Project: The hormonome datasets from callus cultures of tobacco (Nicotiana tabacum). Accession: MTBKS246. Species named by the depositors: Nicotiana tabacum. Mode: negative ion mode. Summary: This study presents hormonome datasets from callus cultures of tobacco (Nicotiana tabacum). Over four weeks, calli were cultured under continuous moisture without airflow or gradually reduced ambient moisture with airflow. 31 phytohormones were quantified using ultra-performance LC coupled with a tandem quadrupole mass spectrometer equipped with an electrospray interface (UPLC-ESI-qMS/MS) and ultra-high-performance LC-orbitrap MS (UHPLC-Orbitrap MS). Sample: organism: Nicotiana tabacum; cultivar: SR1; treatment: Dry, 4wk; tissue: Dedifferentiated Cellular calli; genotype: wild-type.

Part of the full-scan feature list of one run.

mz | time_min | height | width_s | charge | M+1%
214.072 | 16.83 | 1.4e3 | 3 | - | -
209.014 | 16.87 | 1.4e3 | 5 | - | -
214.063 | 16.94 | 1.7e3 | 4 | - | -
214.003 | 16.95 | 1.8e3 | 11 | - | -
209.014 | 16.96 | 1.5e3 | 4 | - | -
209.119 | 16.99 | 3.5e4 | 5 | - | -
332.989 | 17.02 | 1.6e3 | 2 | - | -
333.156 | 17.03 | 5.5e3 | 19 | - | -
331.140 | 17.04 | 1.1e4 | 28 | - | -
333.111 | 17.06 | 3.1e3 | 6 | - | -
331.131 | 17.08 | 3.6e3 | 18 | - | -
331.177 | 17.13 | 7.4e4 | 15 | - | -
333.120 | 17.13 | 3.5e3 | 16 | - | -
333.229 | 17.13 | 2.3e3 | 3 | - | -
331.229 | 17.15 | 2.5e3 | 7 | - | -
330.984 | 17.16 | 1.5e3 | 2 | - | -
333.208 | 17.18 | 2.3e3 | 14 | - | -
333.183 | 17.19 | 2.5e3 | 17 | - | -
331.120 | 17.20 | 6.6e3 | 14 | - | -
331.192 | 17.22 | 1.7e3 | 6 | - | -
331.148 | 17.23 | 7.0e3 | 13 | - | -
331.250 | 17.24 | 1.2e4 | 7 | - | -
331.105 | 17.25 | 4.6e3 | 15 | - | -
331.000 | 17.27 | 1.3e4 | 89 | - | -
331.213 | 17.31 | 8.3e4 | 16 | - | -
333.148 | 17.34 | 1.6e4 | 10 | - | -
331.167 | 17.35 | 4.4e3 | 13 | - | -
333.192 | 17.37 | 2.3e5 | 8 | - | -
333.219 | 17.39 | 2.3e3 | 3 | - | -
331.132 | 17.41 | 2.2e3 | 2 | - | -
333.031 | 17.46 | 6.9e3 | 8 | - | -
331.240 | 17.49 | 2.0e6 | 8 | - | -
333.245 | 17.50 | 1.3e4 | 8 | - | -
331.149 | 17.51 | 3.3e3 | 2 | - | -
331.167 | 17.53 | 6.9e3 | 13 | - | -
333.229 | 17.54 | 1.6e3 | 3 | - | -
331.104 | 17.56 | 4.6e3 | 4 | - | -
331.192 | 17.58 | 4.5e3 | 5 | - | -
333.099 | 17.58 | 2.4e3 | 4 | - | -
331.131 | 17.61 | 1.6e3 | 2 | - | -
331.260 | 17.67 | 3.5e3 | 4 | - | -
333.111 | 17.68 | 2.6e3 | 9 | - | -
331.149 | 17.72 | 5.6e3 | 8 | - | -
331.192 | 17.72 | 1.9e3 | 3 | - | -
333.183 | 17.74 | 3.1e3 | 9 | - | -
333.229 | 17.74 | 2.3e3 | 10 | - | -
333.120 | 17.76 | 3.9e3 | 7 | - | -
331.132 | 17.77 | 2.8e3 | 5 | - | -
333.031 | 17.78 | 1.3e3 | 2 | - | -
333.111 | 17.80 | 2.1e3 | 2 | - | -
333.100 | 17.81 | 1.8e3 | 3 | - | -
331.095 | 17.84 | 1.5e3 | 4 | - | -
331.177 | 17.87 | 8.7e4 | 18 | - | -
333.208 | 17.90 | 2.7e3 | 14 | - | -
331.203 | 17.90 | 4.9e4 | 8 | - | -
331.121 | 17.94 | 4.5e3 | 35 | - | -
331.070 | 17.96 | 1.7e3 | 3 | - | -
333.168 | 17.98 | 1.5e6 | 8 | - | -
331.167 | 18.00 | 5.2e3 | 12 | - | -
333.141 | 18.01 | 2.6e3 | 2 | - | -
331.069 | 18.02 | 1.7e3 | 2 | - | -
333.111 | 18.02 | 3.2e3 | 11 | - | -
333.120 | 18.02 | 3.1e3 | 8 | - | -
333.207 | 18.02 | 2.8e3 | 3 | - | -
331.192 | 18.05 | 1.7e3 | 5 | - | -
331.148 | 18.06 | 1.0e4 | 12 | - | -
333.100 | 18.13 | 1.9e3 | 2 | - | -
331.123 | 18.19 | 3.3e3 | 3 | - | -
333.206 | 18.19 | 1.6e3 | 6 | - | -
331.250 | 18.20 | 2.1e4 | 9 | - | -
333.075 | 18.23 | 2.8e3 | 11 | - | -
331.132 | 18.26 | 2.3e3 | 2 | - | -
333.136 | 18.27 | 6.9e3 | 31 | - | -
333.207 | 18.29 | 2.3e3 | 5 | - | -
331.120 | 18.29 | 5.5e3 | 5 | - | -
333.182 | 18.33 | 1.9e3 | 10 | - | -
333.147 | 18.35 | 1.9e3 | 11 | - | -
331.203 | 18.35 | 1.5e4 | 10 | - | -
331.156 | 18.36 | 1.0e4 | 16 | - | -
333.111 | 18.38 | 1.8e3 | 5 | - | -
331.132 | 18.40 | 1.6e3 | 4 | - | -
333.229 | 18.40 | 4.7e3 | 11 | - | -
331.083 | 18.42 | 2.2e3 | 7 | - | -
333.193 | 18.43 | 9.8e4 | 8 | - | -
331.132 | 18.45 | 1.6e3 | 4 | - | -
331.122 | 18.46 | 5.2e3 | 10 | - | -
333.111 | 18.47 | 1.7e3 | 4 | - | -
331.168 | 18.48 | 1.9e3 | 3 | - | -
333.099 | 18.48 | 1.3e3 | 2 | - | -
322.188 | 18.52 | 7.2e3 | 3 | - | -
322.152 | 18.55 | 2.9e3 | 5 | - | -
328.185 | 18.57 | 3.5e4 | 13 | - | -
328.140 | 18.60 | 3.1e3 | 7 | - | -
328.149 | 18.63 | 3.6e3 | 9 | - | -
328.104 | 18.64 | 1.2e3 | 3 | - | -
328.177 | 18.68 | 3.0e3 | 16 | - | -
328.156 | 18.75 | 2.6e4 | 9 | - | -
328.196 | 18.78 | 2.5e3 | 8 | - | -
328.167 | 18.78 | 1.6e3 | 4 | - | -
322.203 | 18.84 | 1.4e3 | 3 | - | -
328.223 | 18.84 | 5.0e5 | 9 | - | -
322.188 | 18.92 | 5.3e3 | 9 | - | -
322.116 | 19.03 | 1.0e3 | 2 | - | -
328.176 | 19.03 | 4.3e3 | 10 | - | -
322.203 | 19.04 | 2.4e3 | 12 | - | -
328.157 | 19.06 | 1.8e3 | 3 | - | -
328.222 | 19.13 | 4.7e5 | 14 | - | -
322.138 | 19.16 | 1.1e4 | 10 | - | -
328.149 | 19.19 | 2.5e3 | 4 | - | -
328.157 | 19.19 | 1.5e3 | 2 | - | -
322.167 | 19.21 | 3.6e3 | 15 | - | -
322.094 | 19.21 | 1.9e3 | 5 | - | -
328.149 | 19.37 | 2.2e3 | 3 | - | -
322.212 | 19.40 | 1.9e3 | 4 | - | -
322.175 | 19.48 | 5.5e3 | 15 | - | -
322.107 | 19.49 | 3.4e3 | 9 | - | -
322.143 | 19.50 | 2.0e3 | 3 | - | -
322.130 | 19.52 | 1.9e3 | 2 | - | -
328.223 | 19.54 | 4.5e6 | 9 | - | -
322.203 | 19.55 | 1.6e5 | 9 | - | -
328.186 | 19.58 | 3.5e4 | 17 | - | -
328.140 | 19.62 | 7.2e3 | 6 | - | -
322.143 | 19.66 | 4.6e3 | 6 | - | -
322.130 | 19.66 | 1.4e3 | 2 | - | -
328.120 | 19.69 | 3.4e3 | 12 | - | -
328.202 | 19.71 | 7.2e3 | 3 | - | -
322.212 | 19.73 | 1.5e3 | 3 | - | -
328.168 | 19.76 | 1.5e3 | 3 | - | -
322.143 | 19.76 | 2.9e3 | 4 | - | -
322.175 | 19.84 | 5.0e3 | 14 | - | -
328.178 | 19.84 | 1.5e3 | 2 | - | -
322.151 | 19.85 | 1.5e3 | 2 | - | -
322.143 | 19.86 | 2.5e3 | 3 | - | -
322.167 | 19.89 | 2.0e3 | 9 | - | -
328.178 | 19.90 | 1.3e3 | 2 | - | -
322.212 | 19.94 | 2.4e3 | 12 | - | -
322.188 | 19.95 | 6.0e3 | 8 | - | -
328.177 | 19.96 | 1.7e3 | 5 | - | -
328.120 | 19.98 | 1.9e3 | 3 | - | -
328.157 | 20.02 | 1.1e3 | 2 | - | -
328.149 | 20.03 | 3.7e3 | 13 | - | -
322.136 | 20.04 | 2.1e4 | 9 | - | -
322.167 | 20.08 | 1.7e3 | 5 | - | -
328.120 | 20.09 | 1.6e3 | 4 | - | -
328.222 | 20.27 | 5.5e5 | 9 | - | -
322.212 | 20.36 | 1.1e3 | 4 | - | -
322.212 | 20.43 | 1.2e3 | 2 | - | -
